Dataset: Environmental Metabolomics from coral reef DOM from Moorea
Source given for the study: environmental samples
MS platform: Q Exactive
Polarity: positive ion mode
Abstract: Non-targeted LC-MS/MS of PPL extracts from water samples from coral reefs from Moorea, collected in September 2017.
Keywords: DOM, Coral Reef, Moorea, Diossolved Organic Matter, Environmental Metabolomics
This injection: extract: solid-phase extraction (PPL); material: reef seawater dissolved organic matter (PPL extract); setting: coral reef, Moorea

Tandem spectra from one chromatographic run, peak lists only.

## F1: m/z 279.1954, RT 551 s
81.070 (5), 93.070 (5), 95.086 (5), 105.070 (5), 107.086 (5), 119.086 (6), 121.101 (5), 131.086 (8), 135.080 (6), 145.101 (23), 149.024 (6), 159.117 (24), 163.112 (6), 173.133 (8), 177.091 (5), 187.112 (5), 191.107 (14), 201.128 (6), 201.164 (21), 205.123 (12), 205.159 (15), 219.057 (12), 219.138 (7), 219.174 (6), 247.134 (5), 247.169 (100), 261.149 (5), 279.195 (22)

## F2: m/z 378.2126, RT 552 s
111.044 (26), 115.075 (8), 143.070 (11), 201.112 (100)

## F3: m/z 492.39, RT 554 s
75.044 (1), 83.049 (2), 85.065 (1), 88.076 (2), 95.049 (3), 99.044 (3), 101.060 (1), 102.091 (3), 113.060 (4), 120.102 (12), 132.102 (1), 318.300 (6), 362.327 (20), 492.390 (100)

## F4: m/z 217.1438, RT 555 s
79.054 (7), 81.070 (5), 83.086 (17), 93.070 (7), 97.101 (68), 107.086 (30), 125.096 (100), 135.081 (25), 153.091 (19), 157.122 (9), 171.102 (5), 203.128 (58), 217.142 (10)

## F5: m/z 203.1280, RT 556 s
79.055 (7), 81.070 (6), 83.086 (20), 93.070 (9), 97.101 (83), 107.086 (28), 125.096 (100), 133.101 (4), 135.081 (22), 153.091 (14), 157.102 (4), 157.123 (7), 162.100 (5), 203.128 (27)

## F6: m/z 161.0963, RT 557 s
91.054 (11), 105.070 (13), 111.044 (3), 115.076 (5), 119.086 (38), 133.065 (6), 133.101 (11), 143.086 (5), 161.096 (100)

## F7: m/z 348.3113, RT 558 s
88.076 (10), 100.076 (2), 102.091 (3), 118.086 (55), 144.102 (8), 162.113 (20), 330.300 (5), 348.311 (100)

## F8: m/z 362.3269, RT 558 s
75.044 (2), 85.101 (1), 88.076 (4), 102.091 (10), 120.102 (23), 132.102 (2), 318.300 (3), 362.327 (100)

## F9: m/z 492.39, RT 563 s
75.044 (1), 83.049 (4), 85.065 (3), 88.076 (2), 95.049 (2), 99.044 (8), 102.091 (3), 113.060 (4), 120.102 (14), 132.102 (2), 318.301 (7), 362.327 (24), 492.390 (100)

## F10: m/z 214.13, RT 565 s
102.001 (100), 141.001 (11), 158.027 (6)

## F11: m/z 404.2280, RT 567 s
83.049 (6), 101.060 (18), 111.044 (45), 129.055 (35), 147.065 (14), 169.086 (8), 183.102 (15), 187.097 (100), 201.112 (18), 241.144 (31), 387.202 (65)

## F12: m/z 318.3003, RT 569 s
88.076 (39), 113.060 (2), 114.091 (6), 132.102 (25), 300.292 (2), 318.301 (100)

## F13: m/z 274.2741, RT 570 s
88.076 (38), 106.086 (3), 243.159 (2), 256.264 (3), 274.275 (100)

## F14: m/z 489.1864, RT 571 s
97.104 (5), 111.047 (14), 125.099 (6), 129.058 (8), 187.100 (7), 227.090 (28), 227.131 (6), 245.138 (5), 263.105 (8), 267.120 (10), 453.210 (100), 489.186 (61)

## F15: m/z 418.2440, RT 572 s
101.060 (18), 111.044 (46), 129.055 (57), 147.065 (17), 183.102 (25), 195.021 (4), 201.112 (100), 255.159 (6), 311.149 (4), 329.160 (13), 401.218 (32)

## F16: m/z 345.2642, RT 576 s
79.054 (18), 81.070 (36), 83.086 (14), 85.101 (55), 93.070 (32), 95.086 (44), 97.101 (25), 99.081 (17), 107.086 (28), 109.101 (20), 113.096 (65), 121.101 (51), 125.096 (28), 131.086 (15), 133.101 (15), 135.117 (16), 139.112 (49), 141.128 (23), 147.117 (23), 149.096 (27), 155.107 (18), 165.128 (27), 167.107 (16), 183.138 (26), 185.117 (23), 277.216 (100), 295.227 (58), 309.242 (34)

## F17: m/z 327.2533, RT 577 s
79.055 (10), 81.070 (21), 85.101 (86), 93.070 (20), 95.086 (30), 97.101 (13), 99.081 (11), 107.086 (18), 109.101 (11), 113.096 (100), 119.086 (9), 121.101 (37), 125.096 (12), 131.086 (12), 135.117 (10), 139.112 (31), 141.128 (18), 147.117 (12), 149.096 (23), 155.107 (22), 165.128 (24), 167.107 (14), 183.138 (31), 217.143 (8), 259.206 (11), 277.216 (88), 295.227 (48), 309.242 (33)

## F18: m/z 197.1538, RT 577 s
79.055 (2), 81.070 (8), 83.049 (3), 83.086 (4), 85.065 (2), 91.054 (1), 95.049 (1), 95.086 (12), 97.101 (6), 105.070 (1), 107.086 (2), 109.065 (7), 109.101 (7), 119.086 (2), 123.081 (13), 123.117 (2), 126.068 (2), 127.075 (16), 133.102 (2), 135.117 (2), 137.060 (3), 137.096 (3), 141.091 (5), 151.148 (7), 179.026 (7), 179.107 (3), 179.143 (1), 197.154 (100)

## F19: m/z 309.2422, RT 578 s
79.055 (6), 81.070 (10), 85.101 (5), 93.070 (10), 95.086 (12), 99.081 (5), 105.070 (6), 107.086 (12), 109.065 (6), 109.101 (10), 113.096 (7), 119.086 (9), 121.101 (9), 125.096 (8), 133.101 (9), 147.117 (7), 149.097 (6), 151.112 (6), 157.102 (6), 161.133 (6), 163.112 (7), 165.128 (8), 171.117 (6), 217.123 (6), 277.143 (6), 277.216 (34), 291.195 (5), 309.241 (100)

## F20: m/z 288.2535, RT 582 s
88.076 (51), 106.086 (100), 221.154 (5), 227.201 (23)

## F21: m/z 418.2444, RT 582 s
101.060 (14), 111.044 (37), 129.055 (52), 147.065 (26), 183.102 (50), 201.112 (100), 255.159 (29), 401.218 (53)

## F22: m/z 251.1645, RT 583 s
139.039 (14), 173.133 (3), 177.128 (7), 191.143 (4), 195.102 (79), 219.138 (5), 233.154 (4), 251.165 (100)

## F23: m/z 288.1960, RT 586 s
106.065 (8), 125.096 (30), 146.097 (26), 162.128 (20), 164.107 (7), 172.112 (11), 200.144 (100), 218.154 (53), 232.170 (18), 288.197 (21)

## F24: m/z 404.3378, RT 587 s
87.044 (100), 318.301 (11), 404.338 (54)

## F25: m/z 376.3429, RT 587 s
75.044 (2), 85.101 (2), 88.076 (6), 89.060 (2), 102.091 (29), 116.107 (2), 120.102 (2), 132.102 (2), 134.117 (18), 146.117 (2), 318.300 (1), 332.315 (1), 376.342 (100)

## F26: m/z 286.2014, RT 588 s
109.101 (8), 135.081 (8), 137.096 (6), 139.075 (6), 149.133 (6), 151.148 (6), 167.143 (4), 191.143 (5), 193.159 (8), 195.138 (100), 237.149 (6), 269.175 (82)

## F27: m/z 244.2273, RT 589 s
77.006 (6), 81.070 (29), 83.086 (9), 85.101 (19), 95.086 (51), 96.089 (7), 97.101 (9), 109.101 (35), 110.105 (16), 123.117 (18), 124.120 (7), 133.101 (9), 134.105 (19), 135.117 (6), 137.096 (5), 138.136 (8), 152.115 (15), 162.091 (7), 169.060 (9), 180.110 (17), 183.175 (10), 188.071 (16), 191.179 (6), 198.136 (6), 202.086 (28), 226.217 (19), 227.201 (100), 244.227 (88)

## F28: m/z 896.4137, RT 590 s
120.101 (6), 126.053 (5), 155.070 (100), 173.082 (12), 241.107 (13), 259.118 (22), 263.311 (5), 345.153 (13), 362.327 (40), 376.341 (7), 818.806 (7)

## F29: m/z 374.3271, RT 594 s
75.044 (1), 88.076 (2), 102.091 (16), 132.102 (9), 255.232 (22), 300.290 (1), 330.300 (1), 374.327 (100)

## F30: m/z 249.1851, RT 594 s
81.070 (5), 93.070 (3), 95.086 (8), 107.086 (10), 109.101 (5), 119.086 (5), 121.101 (7), 131.086 (3), 133.101 (11), 135.117 (4), 147.117 (11), 157.101 (4), 161.133 (8), 163.148 (15), 165.128 (7), 171.117 (8), 173.133 (12), 175.112 (5), 177.164 (8), 189.128 (4), 189.164 (11), 203.180 (14), 207.175 (9), 213.164 (38), 217.123 (4), 221.190 (8), 231.175 (22), 249.185 (100)

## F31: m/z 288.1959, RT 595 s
122.060 (4), 125.096 (7), 143.070 (10), 149.133 (4), 167.143 (100), 185.154 (9), 200.143 (9), 214.159 (5), 242.191 (27), 260.201 (25)

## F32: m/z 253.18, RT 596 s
81.070 (8), 95.086 (11), 97.029 (8), 105.070 (7), 107.086 (8), 109.101 (8), 119.086 (12), 123.044 (9), 123.081 (7), 133.101 (9), 137.096 (10), 141.055 (45), 151.112 (6), 161.096 (5), 161.133 (7), 165.092 (7), 175.149 (14), 179.026 (8), 179.088 (5), 179.107 (22), 179.143 (16), 193.159 (9), 197.117 (100), 203.144 (6), 221.119 (6), 221.154 (22), 235.169 (6), 253.180 (27)

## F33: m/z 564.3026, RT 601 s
101.060 (9), 111.044 (29), 115.076 (8), 129.055 (7), 143.071 (11), 161.081 (4), 169.086 (6), 201.112 (100), 387.202 (23)

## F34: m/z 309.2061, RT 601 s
81.070 (10), 95.086 (6), 107.086 (5), 109.065 (5), 109.101 (4), 111.044 (15), 119.086 (4), 121.101 (6), 125.060 (4), 133.101 (6), 135.117 (6), 137.060 (100), 147.117 (7), 149.097 (6), 161.096 (9), 161.132 (5), 163.112 (5), 165.091 (4), 175.112 (8), 179.107 (5), 203.180 (10), 213.164 (5), 231.175 (18), 249.185 (17), 277.180 (63), 295.191 (28)

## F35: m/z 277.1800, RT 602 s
81.070 (6), 83.086 (4), 95.086 (5), 107.086 (5), 109.065 (4), 111.044 (4), 119.086 (4), 121.101 (5), 137.060 (32), 147.044 (71), 147.117 (4), 157.101 (4), 161.042 (5), 165.055 (100), 175.058 (10), 175.112 (4), 189.074 (20), 203.089 (17), 203.107 (22), 217.104 (9), 217.159 (4), 221.118 (50), 245.154 (7), 259.172 (8)

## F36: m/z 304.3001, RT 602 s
91.054 (43), 212.238 (26), 304.300 (100)

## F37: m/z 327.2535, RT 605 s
79.055 (14), 81.070 (30), 85.101 (74), 93.070 (25), 95.086 (54), 97.065 (9), 97.101 (13), 99.081 (10), 105.070 (10), 107.086 (20), 109.101 (10), 113.096 (100), 119.086 (10), 121.101 (58), 131.086 (16), 133.102 (10), 139.112 (46), 147.117 (21), 149.096 (29), 155.107 (20), 165.128 (28), 167.107 (15), 183.138 (28), 217.144 (17), 259.206 (12), 277.216 (84), 295.227 (23), 309.243 (37)

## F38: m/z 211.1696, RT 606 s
79.054 (3), 81.070 (22), 83.049 (3), 83.086 (25), 85.065 (8), 85.101 (13), 95.049 (8), 95.086 (69), 97.101 (21), 99.081 (4), 109.065 (19), 109.101 (63), 111.117 (6), 113.060 (8), 123.081 (38), 123.117 (26), 125.060 (5), 127.076 (35), 137.096 (15), 137.133 (3), 141.091 (18), 151.112 (4), 154.099 (3), 155.107 (7), 165.164 (34), 193.159 (4), 211.170 (100)

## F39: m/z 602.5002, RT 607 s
83.049 (5), 102.092 (5), 111.044 (18), 129.055 (5), 155.071 (53), 173.081 (55), 285.206 (100), 602.502 (80)

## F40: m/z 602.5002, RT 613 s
83.049 (5), 101.060 (5), 102.091 (5), 111.044 (17), 129.055 (7), 155.071 (55), 173.081 (59), 285.206 (100), 602.502 (83)

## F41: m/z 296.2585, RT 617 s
79.055 (21), 81.070 (100), 83.086 (31), 93.070 (43), 95.086 (93), 97.101 (15), 107.086 (47), 109.101 (58), 121.101 (60), 123.117 (38), 131.086 (16), 133.101 (16), 135.117 (52), 137.133 (19), 141.128 (33), 145.101 (14), 149.133 (25), 153.128 (57), 159.117 (14), 161.133 (16), 163.148 (22), 173.133 (17), 177.164 (13), 233.227 (21), 243.211 (41), 261.222 (72), 278.248 (19), 279.232 (95)

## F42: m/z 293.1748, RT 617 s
85.065 (7), 85.101 (9), 149.024 (81), 167.034 (4), 177.091 (7), 219.138 (100), 261.149 (9)

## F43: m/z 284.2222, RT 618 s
83.086 (6), 130.087 (5), 132.102 (100), 224.201 (40), 252.196 (4)

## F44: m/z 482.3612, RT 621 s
86.097 (10), 104.107 (100), 125.000 (6), 184.074 (14), 482.361 (18)

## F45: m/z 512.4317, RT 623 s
75.044 (1), 81.070 (1), 88.076 (3), 93.070 (1), 95.086 (1), 102.092 (20), 105.070 (1), 107.086 (1), 109.101 (2), 114.092 (1), 119.086 (1), 121.065 (1), 121.102 (1), 132.103 (1), 133.102 (1), 139.112 (1), 149.024 (1), 193.050 (2), 279.123 (3), 285.206 (2), 300.290 (10), 344.318 (1), 463.236 (1), 477.251 (1), 512.433 (100)

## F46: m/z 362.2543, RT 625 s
83.049 (13), 97.065 (12), 101.060 (22), 107.086 (4), 111.044 (100), 115.076 (45), 120.102 (6), 129.055 (51), 135.117 (22), 143.070 (47), 147.065 (17), 153.128 (40), 161.081 (59), 185.154 (27), 203.164 (5), 281.175 (14), 295.191 (5), 299.185 (9), 313.202 (10), 331.212 (17)

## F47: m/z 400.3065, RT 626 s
89.060 (38), 93.070 (6), 121.065 (49), 133.086 (21), 147.081 (5), 165.091 (35), 177.113 (6), 199.073 (6), 209.118 (11), 233.190 (4), 271.154 (100), 277.216 (4), 383.280 (9)

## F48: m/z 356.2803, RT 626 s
89.060 (26), 93.070 (7), 121.065 (59), 133.086 (16), 139.076 (7), 165.091 (48), 227.128 (100)

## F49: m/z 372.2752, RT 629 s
81.070 (10), 83.086 (10), 95.086 (12), 97.101 (11), 107.086 (4), 109.101 (9), 111.044 (8), 111.117 (5), 121.101 (5), 133.101 (5), 135.117 (5), 137.060 (48), 147.117 (6), 149.133 (5), 161.133 (5), 175.149 (4), 231.211 (6), 259.206 (9), 277.216 (10), 283.263 (21), 305.211 (100), 319.300 (4), 323.222 (34), 354.311 (5)

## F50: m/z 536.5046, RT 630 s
94.065 (12), 250.253 (5), 262.253 (100), 280.264 (14), 518.494 (6)

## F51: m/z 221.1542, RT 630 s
81.070 (10), 91.054 (5), 93.070 (6), 95.085 (8), 105.070 (12), 107.086 (9), 109.102 (11), 119.086 (15), 121.101 (10), 123.080 (5), 133.101 (12), 135.080 (6), 137.096 (7), 147.081 (11), 147.117 (12), 153.091 (21), 156.970 (7), 161.096 (10), 161.133 (11), 163.112 (6), 163.148 (8), 165.091 (28), 175.148 (6), 179.143 (9), 185.133 (5), 193.159 (23), 203.144 (11), 221.154 (100)
